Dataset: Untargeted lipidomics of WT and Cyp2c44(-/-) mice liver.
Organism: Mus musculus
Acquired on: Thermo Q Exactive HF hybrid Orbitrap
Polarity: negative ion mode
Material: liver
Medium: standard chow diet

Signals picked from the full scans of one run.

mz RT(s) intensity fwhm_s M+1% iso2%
706.3948 368 2.2e5 6 - -
922.4579 368 2.2e5 11 - -
457.2082 368 2.2e5 14 - -
419.2293 368 2.1e5 9 - -
570.4457 368 2.0e5 10 - -
916.5574 368 2.0e5 22 - -
767.5318 368 1.9e5 11 - -
682.4980 368 1.8e5 8 - -
816.4668 368 1.7e5 7 - -
725.5217 368 1.6e5 22 - -
339.2333 369 1.1e6 7 - -
379.3224 369 6.5e5 6 - -
535.4370 369 6.4e5 8 31 -
399.2758 369 6.1e5 8 - -
541.4119 369 6.0e5 10 33 -
650.3677 369 4.4e5 5 - -
401.1827 369 4.1e5 9 - -
627.4841 369 4.0e5 10 38 -
387.2033 369 3.9e5 10 - -
261.0982 369 3.9e5 8 - -
419.1929 369 3.7e5 10 - -
395.3170 369 3.6e5 9 - -
447.2241 369 3.6e5 8 - -
433.2089 369 3.2e5 9 - -
519.4051 369 3.1e5 3 - -
599.4526 369 3.1e5 10 - -
679.5155 369 2.8e5 9 - -
301.0939 369 2.7e5 9 - -
347.1358 369 2.6e5 9 - -
391.1987 369 2.6e5 8 - -
401.2187 369 2.5e5 10 - -
399.3119 369 2.5e5 9 - -
405.1776 369 2.1e5 9 - -
568.4648 369 2.1e5 12 - -
311.1513 369 1.8e5 12 - -
684.5127 369 1.7e5 7 - -
371.2079 369 1.7e5 12 - -
389.1466 369 1.5e5 12 - -
389.2190 369 1.5e5 13 - -
460.3650 370 7.7e5 5 - -
594.3781 370 6.7e5 5 36 -
325.2399 370 3.1e5 9 - -
479.4112 371 6.2e5 9 - -
397.3329 371 5.6e5 17 - -
325.2761 371 2.7e5 5 - -
888.5260 371 2.5e5 12 - -
501.3435 371 2.0e5 6 - -
482.4295 371 1.8e5 16 - -
965.5255 371 1.7e5 6 - -
373.2234 371 1.7e5 5 - -
231.1240 371 1.4e5 7 - -
385.1880 371 1.4e5 5 - -
685.5246 371 1.3e5 8 - -
664.4014 372 7.4e5 6 - -
215.0927 372 6.2e5 63 - -
357.2656 372 4.7e5 5 - -
360.2686 372 4.4e5 5 - -
636.3886 372 4.3e5 5 - -
227.2021 372 3.8e5 4 - -
732.4459 372 3.2e5 5 - -
437.2684 372 3.0e5 5 - -
742.4315 372 2.7e5 5 - -
922.5325 372 2.2e5 39 - -
898.5483 372 2.2e5 8 - -
239.0927 372 2.1e5 17 - -
229.1447 372 1.6e5 9 - -
215.1291 372 1.4e5 7 - -
946.5319 372 1.4e5 6 - -
915.5464 372 1.4e5 6 - -
352.2864 374 5.0e5 7 - -
370.2962 374 2.5e5 6 - -
890.5415 375 4.4e5 13 56 -
725.4826 375 3.4e5 5 - -
852.5603 375 2.9e5 8 64 -
416.3178 376 7.2e5 5 26 -
740.4379 376 4.4e5 5 - -
1003.6748 377 7.9e5 5 51 -
383.3546 377 5.9e5 12 31 -
339.2913 378 2.6e5 12 - -
506.3252 379 1.2e6 4 - -
481.4262 379 6.9e5 8 - -
469.3535 379 5.0e5 9 - -
569.4058 379 4.6e5 8 - -
299.2241 379 4.3e5 7 - -
576.3303 379 3.0e5 8 - -
397.2602 379 2.6e5 4 - -
341.2070 380 1.2e6 4 - -
511.4006 380 1.1e6 9 38 -
455.3752 380 9.3e5 9 - -
631.4738 380 7.8e5 4 - -
439.3440 380 7.1e5 6 - -
299.2598 380 6.9e5 7 - -
810.4943 380 6.6e5 9 44 -
453.2864 380 6.4e5 7 - -
654.3761 380 4.8e5 4 - -
667.4783 380 4.1e5 8 - -
453.3227 380 3.9e5 4 - -
527.3966 380 3.5e5 7 - -
737.5220 380 2.8e5 9 - -
622.3728 380 2.8e5 9 - -
699.5051 380 2.7e5 10 - -
565.4113 380 2.7e5 6 - -
368.2809 380 2.6e5 5 - -
512.4408 380 2.3e5 10 - -
217.0718 380 2.2e5 11 - -
751.5368 380 2.2e5 10 - -
497.3131 380 2.1e5 5 - -
283.1555 380 2.0e5 15 - -
274.1016 380 1.9e5 9 - -
533.4209 380 1.7e5 4 - -
537.4166 382 8.2e5 8 30 -
583.4565 382 7.6e5 17 43 -
611.4537 382 5.5e5 16 - -
475.2916 382 4.9e5 5 - -
429.2865 382 4.9e5 5 - -
265.1480 382 4.9e5 5 - -
409.3328 382 4.5e5 10 - -
579.4263 382 4.2e5 5 - -
441.3964 382 4.0e5 6 - -
515.3223 382 3.8e5 5 - -
327.1457 382 3.6e5 6 - -
555.4276 382 3.0e5 6 - -
381.3016 382 2.5e5 11 - -
569.4776 382 2.2e5 10 - -
753.5525 382 2.2e5 8 - -
213.1135 382 2.1e5 18 - -
829.5076 382 2.1e5 7 - -
522.4249 382 2.0e5 9 - -
311.2601 382 2.0e5 4 - -
345.1193 382 2.0e5 5 - -
649.4707 382 2.0e5 9 - -
585.4729 382 1.9e5 10 - -
301.1666 382 1.7e5 12 - -
652.4881 382 1.7e5 9 - -
779.5688 382 1.4e5 11 - -
313.2756 383 1.1e6 16 22 -
353.1435 383 7.4e5 5 - -
582.3410 383 6.7e5 4 - -
882.5034 383 5.9e5 5 - -
746.4619 383 5.0e5 3 - -
850.5460 383 3.0e5 10 - -
528.4354 383 1.6e5 9 - -
663.4843 383 1.6e5 8 - -
342.2476 384 2.8e5 6 - -
357.3018 384 2.8e5 9 - -
899.5504 384 2.3e5 6 - -
564.2723 385 1.9e5 5 - -
375.2550 386 4.7e5 6 - -
983.6098 386 3.3e5 5 - -
283.2638 386 3.2e5 5 - -
694.3946 387 2.4e5 6 - -
669.5308 388 1.2e6 4 - -
427.2710 388 6.9e5 4 - -
285.2438 389 1.2e6 5 - -
737.5580 389 3.5e5 10 - -
832.5357 389 3.4e5 12 - -
677.4998 389 1.9e5 13 - -
551.4328 390 1.2e6 7 38 -
808.4783 390 1.2e6 5 46 -
483.4060 390 1.1e6 10 39 -
833.4987 390 1.1e6 3 63 -
485.3126 390 1.1e6 19 - -
624.3884 390 1.1e6 5 38 -
441.2862 390 1.1e6 5 - -
413.2918 390 1.0e6 7 - -
503.3235 390 9.7e5 5 - -
493.3902 390 9.3e5 15 - -
581.4423 390 9.2e5 7 41 -
614.3460 390 9.2e5 4 - -
684.3880 390 9.1e5 5 - -
513.4171 390 8.9e5 6 - -
419.1934 390 8.9e5 6 - -
475.2920 390 8.9e5 6 - -
567.4265 390 8.6e5 6 - -
311.1695 390 8.5e5 5 - -
623.4890 390 8.5e5 9 39 -
359.1721 390 7.8e5 7 - -
858.4757 390 7.1e5 6 51 -
457.3180 390 6.8e5 5 - -
509.3877 390 6.6e5 5 - -
433.2086 390 6.5e5 5 - -
981.5194 390 6.5e5 7 55 -
447.2986 390 6.2e5 5 - -
521.4216 390 5.9e5 6 - -
373.1877 390 5.8e5 7 - -
884.4935 390 5.8e5 6 - -
638.4041 390 5.5e5 5 - -
627.4838 390 5.4e5 6 - -
674.4033 390 5.4e5 5 - -
870.5155 390 5.3e5 5 - -
417.2135 390 5.3e5 5 - -
341.3066 390 5.3e5 5 - -
665.5000 390 5.2e5 9 - -
886.5083 390 4.9e5 5 - -
695.5106 390 4.9e5 7 - -
387.1668 390 4.9e5 7 - -
860.4916 390 4.8e5 9 - -
343.1404 390 4.8e5 7 - -
441.3594 390 4.8e5 6 - -
353.3067 390 4.8e5 4 - -
377.1830 390 4.7e5 5 - -
357.1565 390 4.7e5 7 - -
842.4814 390 4.7e5 5 - -
459.2244 390 4.6e5 6 - -
947.5150 390 4.6e5 8 - -
649.5047 390 4.6e5 7 - -
918.4986 390 4.6e5 6 - -
333.1565 390 4.5e5 7 - -
607.4578 390 4.4e5 7 - -
457.2818 390 4.4e5 8 - -
383.3172 390 4.4e5 6 - -
435.2246 390 4.4e5 4 - -
640.3615 390 4.4e5 8 - -
965.5246 390 4.3e5 5 - -
533.4221 390 4.3e5 6 - -
357.1928 390 4.3e5 7 - -
391.1984 390 4.2e5 8 - -
545.3335 390 4.2e5 5 - -
466.1672 390 4.2e5 4 - -
593.4431 390 4.2e5 7 - -
343.1768 390 4.2e5 7 - -
802.4898 390 4.1e5 9 - -
670.3729 390 4.1e5 5 - -
824.4728 390 4.1e5 7 - -
641.4987 390 4.1e5 7 - -
482.3937 390 4.0e5 7 - -
493.4259 390 4.0e5 7 - -
447.2250 390 4.0e5 10 - -
505.2655 390 4.0e5 4 - -
468.3780 390 3.9e5 8 - -
579.4261 390 3.9e5 7 - -
311.2237 390 3.9e5 6 - -
435.1876 390 3.8e5 8 - -
553.4128 390 3.8e5 9 - -
385.1876 390 3.7e5 7 - -
363.1673 390 3.7e5 9 - -
739.5371 390 3.7e5 7 - -
355.2863 390 3.7e5 7 - -
604.3628 390 3.6e5 10 - -
489.2715 390 3.5e5 5 - -
549.4166 390 3.4e5 7 - -
385.1515 390 3.4e5 5 - -
261.0981 390 3.4e5 10 - -
517.3387 390 3.4e5 4 - -
341.1614 390 3.4e5 9 - -
533.2614 390 3.3e5 4 - -
443.2297 390 3.2e5 7 - -
503.2511 390 3.1e5 5 - -
285.1346 390 3.1e5 9 - -
213.0772 390 3.1e5 55 - -
613.4673 390 2.9e5 12 - -
531.3171 390 2.8e5 7 - -
571.4573 390 2.8e5 9 - -
626.5079 390 2.7e5 7 - -
628.3621 391 1.3e6 5 - -
949.5304 391 1.3e6 6 55 -
535.4375 391 1.2e6 9 42 -
265.1482 391 1.2e6 5 - -
499.3281 391 1.2e6 5 - -
565.4474 391 1.1e6 8 40 -
511.4013 391 1.1e6 7 - -
539.4325 391 1.1e6 7 35 -
327.2912 391 1.0e6 7 - -
283.1919 391 1.0e6 11 - -
609.4739 391 1.0e6 9 - -
828.5040 391 9.9e5 6 38 -
329.1613 391 9.9e5 6 - -
331.1407 391 9.7e5 6 - -
289.1298 391 9.7e5 9 - -
345.1560 391 9.5e5 6 - -
651.4120 391 9.3e5 4 - -
315.1458 391 9.1e5 7 - -
375.1667 391 9.0e5 5 - -
403.1981 391 9.0e5 6 - -
287.1140 391 8.9e5 7 - -
595.4584 391 8.8e5 9 51 -
403.2709 391 8.8e5 6 - -
377.2731 391 8.5e5 5 - -
511.3281 391 8.0e5 5 - -
497.4227 391 7.8e5 7 - -
507.4057 391 7.7e5 6 - -
257.1034 391 7.4e5 11 - -
389.1829 391 7.1e5 6 - -
494.3253 391 7.1e5 8 44 -
611.4894 391 7.1e5 6 - -
317.1249 391 7.1e5 21 - -
639.4842 391 7.0e5 9 49 -
442.0719 391 6.9e5 4 - -
301.1302 391 6.9e5 7 - -
625.4694 391 6.9e5 7 40 -
679.5156 391 6.8e5 6 - -
453.3595 391 6.8e5 7 - -
455.3022 391 6.7e5 6 - -
387.2035 391 6.7e5 7 - -
440.0749 391 6.7e5 5 - -
369.3014 391 6.6e5 6 - -
397.3332 391 6.3e5 6 - -
527.4326 391 6.2e5 7 - -
579.4636 391 6.2e5 9 - -
497.3861 391 6.2e5 6 - -
467.3020 391 6.1e5 5 - -
303.1096 391 6.1e5 7 - -
299.1145 391 6.0e5 7 - -
361.1513 391 6.0e5 7 - -
259.1190 391 6.0e5 33 - -
317.1610 391 5.9e5 7 - -
515.3233 391 5.9e5 6 - -
401.1821 391 5.7e5 7 - -
391.1623 391 5.7e5 8 - -
271.1191 391 5.7e5 9 - -
569.4434 391 5.7e5 7 - -
373.1512 391 5.6e5 7 - -
526.4199 391 5.4e5 7 - -
425.3285 391 5.4e5 7 - -
461.2402 391 5.4e5 7 - -
395.2811 391 5.4e5 6 - -
395.3174 391 5.4e5 6 - -
329.1253 391 5.4e5 6 - -
475.2192 391 5.4e5 5 - -
477.2355 391 5.4e5 6 - -
347.1354 391 5.3e5 5 - -
371.1718 391 5.3e5 7 - -
417.1772 391 5.3e5 7 - -
697.5258 391 5.3e5 7 - -
347.1720 391 5.2e5 7 - -
653.4996 391 5.1e5 10 - -
341.2705 391 5.0e5 6 - -
483.3695 391 5.0e5 5 - -
299.1507 391 5.0e5 7 - -
621.4735 391 5.0e5 7 - -
473.2820 391 4.9e5 7 - -
285.0983 391 4.9e5 7 - -
471.2973 391 4.8e5 9 - -
299.2600 391 4.8e5 7 - -
333.1201 391 4.8e5 5 - -
331.1769 391 4.7e5 7 - -
409.3326 391 4.7e5 9 - -
431.1929 391 4.6e5 7 - -
375.2031 391 4.5e5 5 - -
597.4734 391 4.5e5 8 - -
299.1874 391 4.5e5 6 - -
315.1094 391 4.5e5 7 - -
313.1667 391 4.5e5 7 - -
255.0878 391 4.4e5 10 - -
599.4527 391 4.4e5 5 - -
259.0826 391 4.3e5 8 - -
359.1359 391 4.2e5 6 - -
681.4948 391 4.2e5 7 - -
683.5101 391 4.2e5 10 - -
651.4849 391 4.2e5 7 - -
275.1142 391 4.2e5 11 - -
313.1303 391 4.1e5 9 - -
447.1880 391 4.1e5 6 - -
489.2351 391 4.1e5 4 - -
293.1794 391 4.1e5 6 - -
469.3539 391 4.1e5 6 - -
271.0828 391 4.0e5 7 - -
577.4481 391 4.0e5 6 - -
425.2919 391 4.0e5 9 - -
419.2295 391 3.9e5 9 - -
415.1986 391 3.9e5 9 - -
431.2290 391 3.9e5 7 - -
309.1742 391 3.9e5 9 - -
327.1459 391 3.9e5 7 - -
405.1779 391 3.9e5 11 - -
635.4899 391 3.8e5 7 - -
453.2867 391 3.8e5 6 - -
361.1875 391 3.8e5 6 - -
709.5262 391 3.7e5 7 - -
241.1086 391 3.7e5 8 - -
423.3485 391 3.7e5 7 - -
289.0933 391 3.7e5 7 - -
541.4483 391 3.7e5 9 - -
591.4630 391 3.6e5 9 - -
563.4316 391 3.6e5 7 - -
201.0772 391 3.5e5 66 - -
868.4981 391 3.5e5 7 - -
461.2040 391 3.5e5 9 - -
389.1460 391 3.4e5 5 - -
669.4947 391 3.4e5 7 - -
693.5312 391 3.3e5 9 - -
415.1619 391 3.3e5 10 - -
389.2191 391 3.3e5 8 - -
723.5420 391 3.3e5 9 - -
413.1823 391 3.3e5 9 - -
301.0936 391 3.2e5 7 - -
275.1504 391 3.2e5 9 - -
413.3286 391 3.2e5 7 - -
303.1457 391 3.2e5 9 - -
405.2140 391 3.2e5 8 - -
291.1456 391 3.1e5 7 - -
429.2136 391 3.1e5 9 - -
345.1200 391 3.1e5 5 - -
456.3783 391 3.1e5 8 - -
463.2195 391 3.0e5 4 - -
257.1399 391 3.0e5 15 - -
315.1817 391 3.0e5 9 - -
429.2866 391 3.0e5 9 - -
297.1352 391 3.0e5 10 - -
355.1408 391 2.9e5 10 - -
